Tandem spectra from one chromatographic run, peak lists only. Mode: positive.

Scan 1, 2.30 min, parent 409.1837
strong (>30%): 146.061 188.071
medium (5-30%): 130.072 132.088 144.077 147.071 155.062 187.942 190.008 195.116 205.096 206.100 208.991 210.929 220.000 228.075 247.005 289.001 310.977 311.173 350.851 359.244

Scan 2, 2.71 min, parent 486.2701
strong (>30%): 127.085 155.081 156.084 244.134 409.732
medium (5-30%): 98.058 126.057 138.054 195.113 204.092 228.036 230.082 252.135 253.128 269.179 349.182 360.707 380.225 409.789 410.223 436.200 477.279

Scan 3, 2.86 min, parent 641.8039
strong (>30%): 471.713 556.749 557.252
medium (5-30%): 131.083 143.135 182.086 260.131 284.157 315.134 369.676 392.239 399.242 454.226 470.229 536.503 537.558 547.726 548.564 557.750 625.331 635.794 636.766

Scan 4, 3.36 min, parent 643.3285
strong (>30%): 229.154
medium (5-30%): 115.057 132.107 209.011 227.099 230.162 231.161 286.142 288.143 302.103 328.218 340.188 369.177 379.123 383.188 387.183 415.181 415.904 581.068 612.651 636.791 643.329

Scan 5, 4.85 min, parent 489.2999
strong (>30%): 114.085 123.042 166.124 186.995 198.141 210.987 211.056 221.090 240.066 250.013 317.269 318.882 330.888 352.178 372.023 381.868 389.296 413.270 424.874 433.133 470.278 489.301

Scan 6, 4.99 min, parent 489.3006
strong (>30%): 470.300 489.305
medium (5-30%): 129.106 129.139 186.107 194.082 207.098 215.127 223.131 225.940 255.115 273.793 334.056 339.180 339.682 350.017 375.208 413.265 415.288 453.276 466.196 471.302

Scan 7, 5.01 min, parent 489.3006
strong (>30%): 413.266 470.291 489.299
medium (5-30%): 84.077 132.102 150.066 153.002 187.112 202.949 219.187 231.178 237.155 239.112 266.154 272.154 374.042 395.260 410.948 413.204 413.309 415.255 452.252

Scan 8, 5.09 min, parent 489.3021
strong (>30%): 489.301
medium (5-30%): 77.037 199.130 235.148 239.967 242.985 255.163 256.056 287.223 300.835 362.246 371.256 379.130 408.289 413.267 413.320 414.274 416.285 429.171 470.288 471.291 486.291

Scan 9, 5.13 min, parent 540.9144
strong (>30%): 153.001 210.069 352.945 354.946 379.034 381.030 538.913
medium (5-30%): 139.000 200.951 202.953 226.059 351.048 352.998 353.036 353.953 355.950 380.039 382.032 402.194 444.923 446.939 540.915

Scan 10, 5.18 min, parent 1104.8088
strong (>30%): 540.912 542.910 562.898 563.898 564.895 565.896
medium (5-30%): 376.946 376.981 378.939 482.938 538.280 539.921 541.919 543.913 544.914 560.896 561.897 561.970 563.567 566.898 568.343 816.451

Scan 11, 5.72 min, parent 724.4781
strong (>30%): 437.193
medium (5-30%): 127.054 135.006 137.067 176.063 189.132 198.140 277.039 288.296 310.244 311.180 356.968 420.240 438.191 439.006 491.157 503.186 522.079 536.314 560.260 593.762 706.119

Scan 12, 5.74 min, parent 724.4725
strong (>30%): 437.192 438.200
medium (5-30%): 107.965 117.057 121.089 123.079 127.036 164.917 288.285 299.255 315.932 346.889 394.226 402.226 413.273 419.237 429.101 436.030 438.270 439.211 441.969 476.267

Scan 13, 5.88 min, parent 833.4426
strong (>30%): 437.195 438.195
medium (5-30%): 184.073 319.184 335.270 339.187 346.242 363.299 384.880 419.236 435.259 436.221 437.267 439.153 439.194 462.174 475.816 551.212 557.141 605.122 633.625 722.953

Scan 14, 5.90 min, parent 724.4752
strong (>30%): 437.193 438.196
medium (5-30%): 310.266 326.944 419.238 439.198
weak (<5%): 184.074 304.279 325.186 379.030 626.182 639.644

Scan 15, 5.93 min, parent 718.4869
strong (>30%): 304.285 305.285
medium (5-30%): 164.920 184.074 243.953 256.259 268.263 285.124 302.289 303.228 304.876 306.903 339.259 341.253 374.077 399.163 430.308 437.188 459.098 522.943 559.419 577.517

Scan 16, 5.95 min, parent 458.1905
strong (>30%): 319.194 337.205
medium (5-30%): 107.087 119.084 134.992 140.064 172.944 175.147 185.977 197.076 202.066 223.134 248.235 281.131 289.082 314.034 320.206 337.060 337.272 338.203 338.270 339.212

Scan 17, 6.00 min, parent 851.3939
strong (>30%): 437.194 438.198
medium (5-30%): 118.087 168.062 184.073 210.070 258.102 283.967 290.076 416.212 417.129 423.187 429.076 435.192 440.883 485.066 504.963 561.131 563.002 575.494 578.115 789.959

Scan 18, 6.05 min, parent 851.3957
strong (>30%): 437.193
medium (5-30%): 226.163 367.245 415.210 438.196 439.195 443.666 572.878
weak (<5%): 79.108 148.051 200.078 204.085 264.269 316.228 393.093 416.214 430.938 545.253 599.009 615.117 686.839 721.237

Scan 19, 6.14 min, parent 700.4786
strong (>30%): 268.263 286.273 287.275 437.194
medium (5-30%): 135.007 200.177 213.094 227.205 237.094 285.292 286.334 288.289 289.153 289.291 359.037 399.266 411.162 438.195 451.223 477.200 573.126 682.202

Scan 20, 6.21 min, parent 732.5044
strong (>30%): 316.321 318.301
medium (5-30%): 50.993 132.123 184.073 185.010 220.059 227.199 300.285 317.320 319.297 319.323 333.228 337.237 340.096 371.257 437.195 438.186 482.949 511.820 605.410 697.253

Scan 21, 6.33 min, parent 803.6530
strong (>30%): 184.073
medium (5-30%): 138.095 143.025 183.960 185.080 241.148 297.054 311.102 381.168 437.193 444.693 490.461 521.007 521.828 547.251 555.128 563.893 569.164 636.589 661.606 764.120 799.001

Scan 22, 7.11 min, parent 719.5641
strong (>30%): 184.075 577.520
medium (5-30%): 185.076 421.231 578.521 719.557
weak (<5%): 241.240 265.251 313.282 377.270

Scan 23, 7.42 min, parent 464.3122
strong (>30%): 464.306
medium (5-30%): 84.079 110.092 112.114 120.059 123.084 127.036 151.083 151.102 168.067 168.113 184.100 186.093 235.108 242.214 277.181 283.090 290.242 295.194 350.947 370.234 454.802

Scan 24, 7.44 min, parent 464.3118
strong (>30%): 127.042 136.056 156.073 157.061 160.029 164.958 169.076 183.101 186.090 187.073 187.103 199.093 215.083 262.215 266.293 283.130 298.286 301.150 313.287 377.191 389.307 421.251

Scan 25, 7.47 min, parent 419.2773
strong (>30%): 419.277
medium (5-30%): 81.036 93.072 121.066 132.107 155.077 177.088 182.180 198.051 214.036 264.271 270.276 271.290 272.286 292.315 321.001 325.325 375.278 417.080
weak (<5%): 245.234 301.138 362.844

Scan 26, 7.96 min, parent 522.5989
strong (>30%): 184.070 522.596
medium (5-30%): 87.042 121.067 124.995 131.033 136.064 139.069 143.011 163.118 209.164 245.094 264.266 282.282 302.217 306.253 311.156 427.423 431.324 469.219 479.449 506.573

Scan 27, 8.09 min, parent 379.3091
strong (>30%): 182.082 379.312
medium (5-30%): 65.882 113.017 119.063 121.061 123.081 124.038 124.060 137.095 149.054 157.098 199.031 200.081 230.133 251.051 262.209 270.125 281.344 287.168 343.292 359.923

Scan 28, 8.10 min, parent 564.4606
strong (>30%): 270.283 564.457
medium (5-30%): 88.074 99.044 118.087 121.067 140.071 152.813 160.103 210.932 215.959 218.155 269.087 269.120 293.233 311.208 321.206 327.228 358.299 382.258 547.450 562.455

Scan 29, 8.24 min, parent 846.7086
strong (>30%): 184.072
medium (5-30%): 185.076 659.596 661.609 662.618 664.627
weak (<5%): 138.058 186.077 846.717

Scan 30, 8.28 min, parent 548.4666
strong (>30%): 219.175 270.280 548.467
medium (5-30%): 88.074 91.052 98.984 108.087 159.119 184.073 201.126 220.178 271.283 288.291 305.211 310.356 341.207 379.254 466.350 474.390 509.313 534.390 534.465

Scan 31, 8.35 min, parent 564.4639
strong (>30%): 270.280 271.283 564.459
medium (5-30%): 137.049 179.105 184.078 189.124 203.153 215.169 219.174 272.995 286.308 288.282 321.206 333.145 365.812 422.375 445.294 537.490 546.449 561.514 562.511

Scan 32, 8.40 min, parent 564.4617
strong (>30%): 219.174 270.278 321.210 564.460
medium (5-30%): 102.092 119.083 125.003 182.187 215.180 229.157 235.092 264.267 265.152 271.279 286.315 305.212 421.364 447.346 463.192 552.182 561.492 562.515

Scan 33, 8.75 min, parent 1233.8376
strong (>30%): 184.073 703.573 704.577
medium (5-30%): 204.091 268.009 550.483 599.509 604.603 686.578 697.394 705.582 705.686 724.503 725.569 726.562 743.416 773.469 783.541 789.668 795.488 825.462 853.656

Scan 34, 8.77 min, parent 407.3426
strong (>30%): 184.074 264.271 407.341
medium (5-30%): 80.033 95.086 105.054 118.083 123.114 124.085 124.999 148.999 153.068 176.124 196.212 245.146 263.808 283.094 290.263 317.290 363.128 405.258 405.301

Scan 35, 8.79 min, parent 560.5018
strong (>30%): 560.499
medium (5-30%): 104.982 110.078 124.109 125.134 132.100 161.135 184.073 195.002 205.118 223.145 237.148 264.263 269.159 270.280 293.209 305.991 307.230 328.268 430.295 517.324 558.389

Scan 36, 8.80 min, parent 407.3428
strong (>30%): 184.074 407.341
medium (5-30%): 86.093 97.099 109.100 124.073 149.027 182.083 182.934 183.109 189.129 195.093 264.268 265.264 320.193 321.225 332.038 338.177 363.298 390.316 392.238 405.742

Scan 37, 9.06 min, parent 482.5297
strong (>30%): 482.528
medium (5-30%): 97.074 98.057 99.076 135.077 135.114 139.108 140.106 143.068 177.157 189.126 199.053 226.249 258.041 263.166 283.043 299.234 311.296 325.270 377.355 390.265 464.515

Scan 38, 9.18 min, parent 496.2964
strong (>30%): 496.294
medium (5-30%): 95.088 132.105 135.114 155.107 158.117 161.132 165.129 220.172 245.109 250.098 279.211 286.314 298.311 404.403 434.355 435.325 438.083 464.370 494.194 494.329 494.568

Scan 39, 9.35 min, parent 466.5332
strong (>30%): 466.535
medium (5-30%): 95.088 121.104 131.871 228.192 242.286 307.303 350.377
weak (<5%): 99.054 106.071 112.085 135.077 137.132 141.085 167.149 170.991 267.176 298.172 325.206 361.311 373.953 378.205

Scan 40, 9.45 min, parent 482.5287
strong (>30%): 226.253 482.524
medium (5-30%): 74.994 109.102 121.100 122.115 132.109 135.121 182.166 226.089 228.144 254.286 255.283 257.119 270.746 282.335 286.313 289.244 309.278 341.269 464.526 480.563

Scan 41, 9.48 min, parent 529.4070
strong (>30%): 284.266 529.406
medium (5-30%): 93.069 95.084 123.117 127.087 136.119 165.097 230.244 234.146 261.132 270.277 270.775 341.310 366.453 367.329 422.357 472.422 492.594 526.375 526.510 527.283

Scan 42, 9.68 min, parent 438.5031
strong (>30%): 438.502
medium (5-30%): 96.042 105.067 118.085 125.099 137.137 140.910 165.124 185.002 210.194 212.109 249.222 265.101 270.318 273.149 294.320 298.279 313.175 319.923 332.785 340.312 436.394

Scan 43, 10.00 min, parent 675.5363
strong (>30%): 184.073
medium (5-30%): 58.984 87.103 97.066 151.073 153.118 184.106 185.079 221.016 252.234 264.267 266.135 325.281 327.095 338.273 375.316 377.344 536.494 588.582 630.626 672.399 672.642

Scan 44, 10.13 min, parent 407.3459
strong (>30%): 184.073 264.269
medium (5-30%): 86.106 97.097 107.091 109.100 115.114 125.019 135.112 185.073 207.015 213.036 215.186 233.219 238.194 240.059 257.231 265.273 279.094 391.373 393.180 405.289

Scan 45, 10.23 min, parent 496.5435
strong (>30%): 494.563 496.542
medium (5-30%): 146.122 174.151 176.052 223.208 225.130 242.282 244.256 254.285 255.288 268.145 269.152 282.307 299.351 313.213 315.299 335.346 338.370 391.357 421.830 478.527

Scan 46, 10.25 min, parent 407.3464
strong (>30%): 184.073 264.268
medium (5-30%): 82.066 86.096 95.084 109.106 125.101 142.019 149.134 185.077 198.093 207.061 215.031 238.169 265.274 312.177 325.167 332.332 334.335 346.238 405.255 407.347

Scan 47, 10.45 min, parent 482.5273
strong (>30%): 482.527
medium (5-30%): 86.102 88.072 111.083 141.162 151.144 155.183 163.099 226.247 238.255 241.216 249.875 254.282 259.282 270.278 271.282 298.323 380.420 464.512 466.526 480.515 480.548

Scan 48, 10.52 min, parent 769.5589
strong (>30%): 184.074 592.565 627.536 629.550 754.620 758.571 760.581
medium (5-30%): 185.079 264.269 574.561 593.569 625.518 628.536 630.559 721.478 723.526 755.628 759.573 761.593 766.576 766.624 767.563

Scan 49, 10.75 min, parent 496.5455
strong (>30%): 496.546
medium (5-30%): 116.076 120.066 123.117 133.102 148.999 165.086 184.075 206.113 254.287 272.297 282.313 282.342 283.313 286.290 294.308 311.299 313.217 371.096 393.389 478.534 494.562

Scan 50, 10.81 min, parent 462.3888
strong (>30%): 105.071 242.290 420.344 462.387
medium (5-30%): 91.051 101.068 120.078 127.116 137.055 147.114 149.020 155.068 165.111 214.256 270.327 287.165 292.117 355.242 357.310 395.141 415.353 444.525

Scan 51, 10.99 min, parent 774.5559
strong (>30%): 184.073
medium (5-30%): 123.116 168.182 185.077 209.125 221.089 228.937 252.262 371.114 466.349 629.531 633.583 760.581 772.592 774.561
weak (<5%): 183.103 227.190 239.087 399.106 510.551 566.562 630.550

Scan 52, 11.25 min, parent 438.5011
strong (>30%): 438.503
medium (5-30%): 97.083 100.109 105.070 106.064 121.026 124.088 125.087 138.060 143.146 186.215 198.218 226.139 242.284 268.138 279.150 285.187 293.175 312.151 315.253 393.175 398.344

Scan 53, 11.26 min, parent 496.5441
strong (>30%): 496.546
medium (5-30%): 118.091 195.210 221.157 231.129 240.269 244.255 254.250 255.232 270.279 282.279 282.321 284.074 294.324 298.270 311.299 313.322 314.331 335.266 362.711 478.535 494.560

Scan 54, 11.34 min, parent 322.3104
strong (>30%): 322.312
medium (5-30%): 98.058 110.058 110.101 112.075 118.088 124.083 137.099 142.050 153.116 158.070 159.083 193.087 193.128 196.079 204.109 221.149 231.136 240.233 275.161 305.255 320.311

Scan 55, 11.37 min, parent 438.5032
strong (>30%): 438.502
medium (5-30%): 88.121 95.085 101.071 111.079 133.086 172.111 206.079 213.112 214.248 221.223 243.286 275.269 277.997 338.346 392.232 401.341 405.419 406.428 419.373 423.290 435.366

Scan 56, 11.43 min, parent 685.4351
strong (>30%): 685.433
medium (5-30%): 124.086 136.117 140.837 151.122 156.079 184.071 193.106 221.082 225.038 234.128 318.307 323.185 423.315 547.490 553.327 608.407 641.501 643.481 652.635 683.317 683.383

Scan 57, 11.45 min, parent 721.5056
strong (>30%): 184.073
medium (5-30%): 221.146 337.271 538.509 539.517 539.665 551.328 578.520 663.448 685.439
weak (<5%): 86.094 165.088 293.209 445.251 577.523 607.385 608.397 627.534 658.619

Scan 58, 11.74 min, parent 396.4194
strong (>30%): 396.417
medium (5-30%): 80.048 93.071 98.985 102.088 123.103 133.102 135.093 167.084 172.171 200.197 207.127 214.215 215.223 233.116 240.272 267.118 278.248 280.271 296.291 368.381 379.308

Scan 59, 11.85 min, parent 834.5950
strong (>30%): 184.073
medium (5-30%): 89.061 164.012 166.095 172.080 173.077 173.105 174.103 177.144 185.076 649.520 689.625 832.722 834.602
weak (<5%): 125.094 167.109 169.108 228.201 283.023 358.062 628.518 690.641

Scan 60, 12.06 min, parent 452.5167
strong (>30%): 452.517
medium (5-30%): 101.070 106.063 123.127 124.088 127.113 135.079 135.114 166.137 166.160 175.207 177.167 187.049 200.233 201.159 245.230 254.291 285.070 289.267 335.233 401.413 437.491

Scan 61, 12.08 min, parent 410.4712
strong (>30%): 410.471
medium (5-30%): 99.074 101.086 104.942 121.065 125.085 126.108 135.112 149.025 173.132 191.117 227.200 231.139 242.286 250.218 264.264 265.140 334.699 362.224 368.389 369.404 408.415

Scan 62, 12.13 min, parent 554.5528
strong (>30%): 270.280 311.296 551.634 554.552
medium (5-30%): 88.080 107.085 205.122 227.257 241.130 264.273 283.262 284.295 288.296 298.314 312.296 347.209 416.365 451.381 482.523 492.556 534.562 552.631

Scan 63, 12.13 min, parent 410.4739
strong (>30%): 410.473
medium (5-30%): 89.105 125.095 150.134 151.071 151.167 158.070 161.093 172.114 177.168 179.185 185.130 207.082 228.187 236.171 242.258 243.294 264.262 318.170 353.149 369.397 408.414

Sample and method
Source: Homo sapiens sputum microbiota with fermented food microbes
Mass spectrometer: maXis
Treatment: co-culture with fermented food FF13
Material: cystic fibrosis sputum
Title: CF Sputum vs. Food
